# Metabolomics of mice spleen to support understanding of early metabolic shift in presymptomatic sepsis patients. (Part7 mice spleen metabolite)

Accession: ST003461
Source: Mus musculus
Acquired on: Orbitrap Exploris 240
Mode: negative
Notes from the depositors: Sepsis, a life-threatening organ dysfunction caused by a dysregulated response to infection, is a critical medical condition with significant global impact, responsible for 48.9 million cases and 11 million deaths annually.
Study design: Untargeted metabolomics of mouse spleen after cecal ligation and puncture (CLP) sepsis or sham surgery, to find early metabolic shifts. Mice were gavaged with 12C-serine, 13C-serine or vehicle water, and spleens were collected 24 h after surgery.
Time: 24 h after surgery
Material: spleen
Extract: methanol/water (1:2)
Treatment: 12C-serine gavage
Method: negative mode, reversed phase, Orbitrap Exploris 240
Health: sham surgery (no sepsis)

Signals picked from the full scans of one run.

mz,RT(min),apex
633.227,8.82,5.0e4
600.236,8.82,4.9e4
444.879,8.82,4.8e4
297.925,8.82,4.7e4
402.867,8.82,4.6e4
561.232,8.82,4.6e4
572.147,8.82,3.8e4
147.939,8.82,3.7e4
462.890,8.83,1.2e5
248.922,8.83,4.4e4
141.936,8.83,4.3e4
414.851,8.83,3.9e4
436.132,8.84,1.9e5
446.161,8.84,1.7e5
393.250,8.84,7.7e4
438.130,8.84,5.1e4
455.187,8.84,5.1e4
131.944,8.84,3.9e4
472.109,8.85,9.0e4
294.880,8.85,3.7e4
377.162,8.86,1.2e5
394.152,8.86,9.3e4
445.148,8.86,5.1e4
654.806,8.86,3.8e4
657.749,8.87,4.4e4
576.863,8.87,3.8e4
318.799,8.87,3.7e4
672.780,8.87,3.7e4
199.887,8.87,3.6e4
462.878,8.88,8.6e4
724.703,8.89,5.3e4
738.766,8.89,4.3e4
598.854,8.91,3.8e4
541.823,8.91,3.7e4
219.845,8.92,5.4e4
747.692,8.92,4.4e4
452.923,8.92,4.0e4
403.850,8.92,3.6e4
206.855,8.93,4.5e4
544.998,8.94,1.4e5
200.859,8.94,1.2e5
259.872,8.94,4.5e4
216.870,8.94,3.7e4
187.873,8.94,3.6e4
219.951,8.95,1.0e5
178.904,8.95,3.8e4
447.144,8.96,1.1e5
396.147,8.96,8.9e4
316.801,8.96,5.6e4
308.864,8.96,4.2e4
379.156,8.97,2.6e5
457.099,8.97,9.7e4
525.087,8.97,8.8e4
661.062,8.97,6.9e4
593.074,8.97,6.3e4
515.131,8.97,5.2e4
133.907,8.98,1.5e5
318.799,8.98,4.2e4
223.901,8.99,1.1e5
175.910,8.99,4.9e4
117.000,8.99,4.2e4
306.908,8.99,3.7e4
182.902,9.00,4.0e4
172.909,9.01,4.1e4
251.938,9.01,3.6e4
293.179,9.03,5.5e4
598.854,9.04,5.7e4
669.750,9.04,4.7e4
410.098,9.05,7.3e4
421.078,9.05,5.4e4
576.863,9.05,3.9e4
408.101,9.06,2.1e5
418.130,9.06,1.3e5
398.072,9.06,1.1e5
400.069,9.06,7.2e4
431.107,9.06,7.1e4
349.903,9.06,5.3e4
463.890,9.06,4.0e4
438.178,9.07,6.3e4
383.221,9.07,5.7e4
256.868,9.07,5.2e4
489.175,9.07,4.9e4
480.140,9.07,4.6e4
174.951,9.07,4.1e4
592.092,9.07,3.7e4
495.116,9.08,2.6e5
459.139,9.08,2.3e5
514.148,9.08,1.4e5
482.138,9.08,1.1e5
550.126,9.08,8.6e4
300.920,9.08,7.5e4
508.086,9.08,6.1e4
510.083,9.08,5.7e4
455.188,9.08,5.7e4
476.104,9.08,5.5e4
417.208,9.08,4.9e4
738.022,9.08,4.9e4
289.895,9.08,4.6e4
490.168,9.08,4.2e4
470.113,9.08,3.8e4
